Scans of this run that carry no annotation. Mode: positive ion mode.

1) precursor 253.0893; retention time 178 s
                     peak                        mz    relative abundance (%)
                        1                  131.9498                        11
                        2                  140.9615                        12
                        3                  142.9522                        15
                        4                  148.9777                        12
                        5                  168.9535                        13
                        6                  173.9554                        12
                        7                  206.0885                        22
                        8                  207.0938                       100
                        9                  208.0968                        18
                       10                  235.0903                        44

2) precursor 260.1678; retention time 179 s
                     peak                        mz    relative abundance (%)
                        1                   98.9750                        13
                        2                  131.0596                         9
                        3                  132.0686                        42
                        4                  133.0739                         9
                        5                  145.0770                        21
                        6                  172.0983                         5
                        7                  215.1542                        32
                        8                  216.1579                         4
                        9                  243.1509                       100
                       10                  244.1516                        19

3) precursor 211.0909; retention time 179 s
                     peak                        mz    relative abundance (%)
                        1                  140.0508                        17
                        2                  167.0608                        55
                        3                  168.0676                        15
                        4                  170.0723                        21
                        5                  171.0810                        11
                        6                  183.0788                        18
                        7                  184.0877                       100
                        8                  185.0926                        10
                        9                  194.0732                        70
                       10                  195.0777                        51

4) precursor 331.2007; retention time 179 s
                     peak                        mz    relative abundance (%)
                        1                  132.0665                        11
                        2                  145.0738                        15
                        3                  201.1401                         9
                        4                  209.0641                         8
                        5                  215.1555                        27
                        6                  243.1522                        97
                        7                  244.1521                        18
                        8                  259.1497                         8
                        9                  260.1752                       100
                       10                  261.1802                        19

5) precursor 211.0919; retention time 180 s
                     peak                        mz    relative abundance (%)
                        1                  140.0496                        11
                        2                  167.0610                        40
                        3                  168.0664                         9
                        4                  170.0715                        10
                        5                  183.0792                        16
                        6                  184.0889                       100
                        7                  185.0898                        12
                        8                  194.0727                        64
                        9                  195.0795                        38
                       10                  196.0798                         8

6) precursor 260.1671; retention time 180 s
                     peak                        mz    relative abundance (%)
                        1                   98.9749                        37
                        2                  131.0591                        31
                        3                  132.0687                        45
                        4                  133.0728                        28
                        5                  145.0766                        35
                        6                  173.0643                        16
                        7                  215.1557                        55
                        8                  217.1282                        15
                        9                  241.1360                        16
                       10                  243.1498                       100

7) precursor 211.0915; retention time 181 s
                     peak                        mz    relative abundance (%)
                        1                  140.0494                        11
                        2                  144.0684                        12
                        3                  157.0759                        14
                        4                  167.0604                        40
                        5                  168.0668                        16
                        6                  170.0713                        18
                        7                  183.0809                        22
                        8                  184.0881                       100
                        9                  194.0721                        75
                       10                  195.0781                        45

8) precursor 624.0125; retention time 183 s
                     peak                        mz    relative abundance (%)
                        1                  393.9727                         4
                        2                  413.9778                         2
                        3                  415.9712                         3
                        4                  455.9860                         2
                        5                  475.9978                         4
                        6                  477.9852                         5
                        7                  540.0046                        14
                        8                  541.0115                         2
                        9                  558.0159                         5
                       10                  622.0293                       100

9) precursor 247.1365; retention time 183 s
                     peak                        mz    relative abundance (%)
                        1                  131.0607                        16
                        2                  132.0684                        71
                        3                  133.0720                        11
                        4                  145.0758                        34
                        5                  146.0833                         7
                        6                  158.0839                         7
                        7                  201.1392                        57
                        8                  202.1422                         9
                        9                  229.1344                       100
                       10                  230.1363                         9

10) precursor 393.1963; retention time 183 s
                     peak                        mz    relative abundance (%)
                        1                  143.0782                        54
                        2                  173.1405                        49
                        3                  191.0699                        65
                        4                  211.0485                        71
                        5                  225.0398                        78
                        6                  234.0966                        43
                        7                  251.1078                        42
                        8                  285.1028                        47
                        9                  292.9676                        41
                       10                  391.1886                       100

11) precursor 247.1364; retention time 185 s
                     peak                        mz    relative abundance (%)
                        1                  131.0597                        21
                        2                  132.0681                        83
                        3                  133.0705                        16
                        4                  145.0754                        48
                        5                  146.0826                        26
                        6                  173.1048                        16
                        7                  201.1410                        80
                        8                  229.1338                       100
                        9                  229.1688                        17
                       10                  230.1378                        22

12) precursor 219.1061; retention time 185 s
                     peak                        mz    relative abundance (%)
                        1                   92.0464                        14
                        2                   98.9746                        21
                        3                  131.0603                        42
                        4                  132.0664                        38
                        5                  133.0760                       100
                        6                  134.0797                        15
                        7                  145.0762                        39
                        8                  146.0832                        20
                        9                  173.1079                        51
                       10                  201.1041                        32

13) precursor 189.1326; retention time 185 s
                     peak                        mz    relative abundance (%)
                        1                   92.0434                        13
                        2                  119.0624                        12
                        3                  128.0500                        11
                        4                  131.0614                        46
                        5                  132.0684                        96
                        6                  133.0737                       100
                        7                  145.0761                        60
                        8                  146.0816                        57
                        9                  159.0920                        41
                       10                  187.1246                        19

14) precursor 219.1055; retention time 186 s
                     peak                        mz    relative abundance (%)
                        1                   98.9728                        52
                        2                  119.0824                        19
                        3                  131.0588                        51
                        4                  132.0674                        32
                        5                  133.0767                       100
                        6                  145.0746                        30
                        7                  148.0568                        22
                        8                  157.0788                        20
                        9                  173.1084                        32
                       10                  201.1043                        37

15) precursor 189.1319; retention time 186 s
                     peak                        mz    relative abundance (%)
                        1                  117.8365                        17
                        2                  119.0569                        25
                        3                  131.0588                        75
                        4                  132.0683                       100
                        5                  133.0762                        65
                        6                  145.0752                        32
                        7                  146.0844                        21
                        8                  159.0905                        51
                        9                  171.0484                        19
                       10                  172.0975                        21

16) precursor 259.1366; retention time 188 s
                     peak                        mz    relative abundance (%)
                        1                   98.9740                        76
                        2                  131.0593                        18
                        3                  132.0683                       100
                        4                  133.0748                        26
                        5                  145.0766                        65
                        6                  214.1453                        22
                        7                  215.1550                        16
                        8                  241.1340                        34
                        9                  242.1386                        19
                       10                  243.1478                        33

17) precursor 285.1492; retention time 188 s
                     peak                        mz    relative abundance (%)
                        1                  119.0603                        24
                        2                  145.0692                        11
                        3                  183.0850                        12
                        4                  199.1131                        13
                        5                  209.1082                        31
                        6                  223.1258                        16
                        7                  225.1389                       100
                        8                  226.1414                        13
                        9                  239.1564                        12
                       10                  283.1770                        15

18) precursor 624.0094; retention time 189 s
                     peak                        mz    relative abundance (%)
                        1                  393.9712                         4
                        2                  413.9739                         3
                        3                  455.9816                         3
                        4                  475.9945                         3
                        5                  477.9886                         6
                        6                  540.0056                        15
                        7                  541.0165                         2
                        8                  558.0114                         5
                        9                  622.0286                       100

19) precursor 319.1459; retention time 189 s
                     peak                        mz    relative abundance (%)
                        1                  104.0482                        20
                        2                  131.0607                       100
                        3                  145.0806                        18
                        4                  146.0837                        13
                        5                  147.0912                        11
                        6                  159.0921                        18
                        7                  171.0860                        15
                        8                  201.1000                        11
                        9                  285.1245                        17
                       10                  319.1474                        15

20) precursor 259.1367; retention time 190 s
                     peak                        mz    relative abundance (%)
                        1                   98.9744                       100
                        2                  132.0669                        25
                        3                  133.0757                        21
                        4                  145.0768                        46
                        5                  185.1054                        40
                        6                  189.1375                        25
                        7                  213.1389                        33
                        8                  229.1354                        30
                        9                  242.1424                        21
                       10                  243.1498                        34

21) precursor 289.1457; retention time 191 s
                     peak                        mz    relative abundance (%)
                        1                  119.0571                        38
                        2                  133.0750                        36
                        3                  145.0721                        42
                        4                  159.0536                        31
                        5                  159.0909                       100
                        6                  161.0746                        46
                        7                  161.1095                        31
                        8                  175.1203                        33
                        9                  183.0965                        34
                       10                  287.1807                        27

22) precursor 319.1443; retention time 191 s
                     peak                        mz    relative abundance (%)
                        1                  119.0653                        41
                        2                  131.0595                       100
                        3                  133.0702                        21
                        4                  145.0924                        26
                        5                  157.0819                        15
                        6                  175.1184                        26
                        7                  185.0724                        17
                        8                  257.1660                        15
                        9                  285.1183                        78
                       10                  317.1493                        17

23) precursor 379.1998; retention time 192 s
                     peak                        mz    relative abundance (%)
                        1                  131.0602                        22
                        2                  133.0742                        18
                        3                  145.0766                        27
                        4                  159.0949                        16
                        5                  199.1250                        33
                        6                  229.1341                       100
                        7                  230.1388                        20
                        8                  247.1449                        65
                        9                  248.1466                        14
                       10                  343.1983                        15

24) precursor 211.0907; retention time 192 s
                     peak                        mz    relative abundance (%)
                        1                   91.0538                        11
                        2                  104.0478                        12
                        3                  131.0591                        81
                        4                  132.0660                        19
                        5                  157.0747                         9
                        6                  167.0595                        10
                        7                  184.0908                        22
                        8                  185.0888                         9
                        9                  194.0729                        21
                       10                  209.1079                       100

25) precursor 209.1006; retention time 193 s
                     peak                        mz    relative abundance (%)
                        1                   91.0521                         6
                        2                  104.0481                        14
                        3                  131.0602                       100
                        4                  132.0660                        17
                        5                  140.0519                         5
                        6                  167.0591                        14
                        7                  184.0859                        16
                        8                  194.0735                         8
                        9                  195.0795                         6
                       10                  207.1011                         5

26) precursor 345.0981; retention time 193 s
                     peak                        mz    relative abundance (%)
                        1                  182.0363                         3
                        2                  245.0835                       100
                        3                  246.0870                        23
                        4                  247.0977                        15
                        5                  263.0818                         3
                        6                  273.0783                        99
                        7                  274.0806                        28
                        8                  275.0897                         3
                        9                  302.1050                        44
                       10                  303.1106                         8

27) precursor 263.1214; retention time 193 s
                     peak                        mz    relative abundance (%)
                        1                  132.0700                        12
                        2                  133.0720                        26
                        3                  145.0130                        12
                        4                  145.0754                        33
                        5                  181.0843                        12
                        6                  243.1469                        19
                        7                  247.0977                        18
                        8                  248.1094                       100
                        9                  249.1142                        14
                       10                  261.1695                        12

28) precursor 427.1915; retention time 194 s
                     peak                        mz    relative abundance (%)
                        1                  109.1165                        12
                        2                  131.0608                       100
                        3                  187.9378                        11
                        4                  188.0278                        11
                        5                  205.0807                        11
                        6                  214.0758                        11
                        7                  250.0756                        11
                        8                  256.1785                        13
                        9                  346.1458                        11
                       10                  375.3846                        12

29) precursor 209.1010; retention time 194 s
                     peak                        mz    relative abundance (%)
                        1                  104.0484                        28
                        2                  131.0599                       100
                        3                  132.0679                        22
                        4                  145.0839                        22
                        5                  167.0600                        34
                        6                  168.0739                        22
                        7                  183.0805                        21
                        8                  184.0872                        74
                        9                  194.0749                        31
                       10                  195.0774                        21

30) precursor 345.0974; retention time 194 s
                     peak                        mz    relative abundance (%)
                        1                  176.1312                         9
                        2                  245.0829                        79
                        3                  246.0857                        19
                        4                  247.1015                        23
                        5                  248.1154                         9
                        6                  259.1010                         8
                        7                  273.0757                       100
                        8                  274.0832                        19
                        9                  302.1042                        25
                       10                  303.1125                        12

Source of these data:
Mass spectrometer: impact
Material: sea spray aerosol
Extract: aerosol headspace collection
Method: injection 10 uL
Study: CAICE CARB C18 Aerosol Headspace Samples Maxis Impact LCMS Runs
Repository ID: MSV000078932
